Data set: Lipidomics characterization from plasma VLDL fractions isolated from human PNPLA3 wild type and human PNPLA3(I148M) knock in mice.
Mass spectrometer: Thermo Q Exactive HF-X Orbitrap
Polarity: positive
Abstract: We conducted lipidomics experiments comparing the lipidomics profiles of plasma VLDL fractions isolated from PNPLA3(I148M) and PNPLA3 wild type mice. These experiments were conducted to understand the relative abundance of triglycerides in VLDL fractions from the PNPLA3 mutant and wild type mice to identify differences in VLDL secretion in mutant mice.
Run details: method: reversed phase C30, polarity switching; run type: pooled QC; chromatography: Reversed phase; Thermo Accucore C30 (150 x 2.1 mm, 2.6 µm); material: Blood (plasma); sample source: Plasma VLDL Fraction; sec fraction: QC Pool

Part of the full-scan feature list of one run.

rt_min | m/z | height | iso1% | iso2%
13.06 | 1192.3418 | 4.6e5 | - | -
13.06 | 1056.9639 | 3.5e5 | 98 | -
13.06 | 302.5589 | 3.3e5 | - | -
13.06 | 1099.9768 | 3.2e5 | - | -
13.06 | 659.5124 | 3.0e5 | - | -
13.06 | 1169.2535 | 2.7e5 | - | -
13.06 | 1044.9501 | 2.5e5 | - | -
13.06 | 1022.8342 | 2.5e5 | - | -
13.06 | 967.3142 | 2.3e5 | - | -
13.06 | 424.7767 | 2.3e5 | - | -
13.06 | 1163.3404 | 7.6e5 | 69 | 37
13.06 | 1187.3531 | 4.1e5 | - | -
13.06 | 1060.9763 | 3.7e5 | - | -
13.06 | 1230.3661 | 3.4e5 | - | -
13.07 | 1160.3391 | 9.5e5 | - | -
13.07 | 987.8899 | 6.0e5 | - | -
13.07 | 810.5100 | 4.1e5 | - | -
13.07 | 810.6682 | 3.5e5 | - | -
13.07 | 1008.9568 | 3.4e5 | - | -
13.07 | 983.7548 | 1.9e5 | - | -
13.08 | 1067.9359 | 4.5e5 | - | -
13.08 | 1193.3432 | 2.0e5 | - | -
13.08 | 512.3001 | 2.0e5 | - | -
13.09 | 1229.3651 | 6.1e5 | - | -
13.09 | 1147.1767 | 2.2e5 | - | -
13.09 | 1048.2824 | 2.0e5 | - | -
13.10 | 1211.3514 | 1.0e6 | - | -
13.10 | 1009.9625 | 2.4e5 | - | -
13.10 | 1156.2759 | 2.3e5 | - | -
13.10 | 302.5543 | 1.9e5 | - | -
13.11 | 723.5085 | 2.7e5 | 40 | -
13.11 | 595.5227 | 2.3e5 | - | -
13.11 | 252.9089 | 1.9e5 | - | -
13.12 | 1042.9408 | 1.0e6 | - | -
13.12 | 833.5850 | 9.6e5 | - | -
13.12 | 1008.8654 | 7.6e5 | 26 | -
13.12 | 1081.9483 | 6.8e5 | - | -
13.12 | 900.5679 | 2.1e5 | - | -
13.13 | 1153.2748 | 6.9e5 | - | -
13.13 | 214.2525 | 5.0e5 | - | -
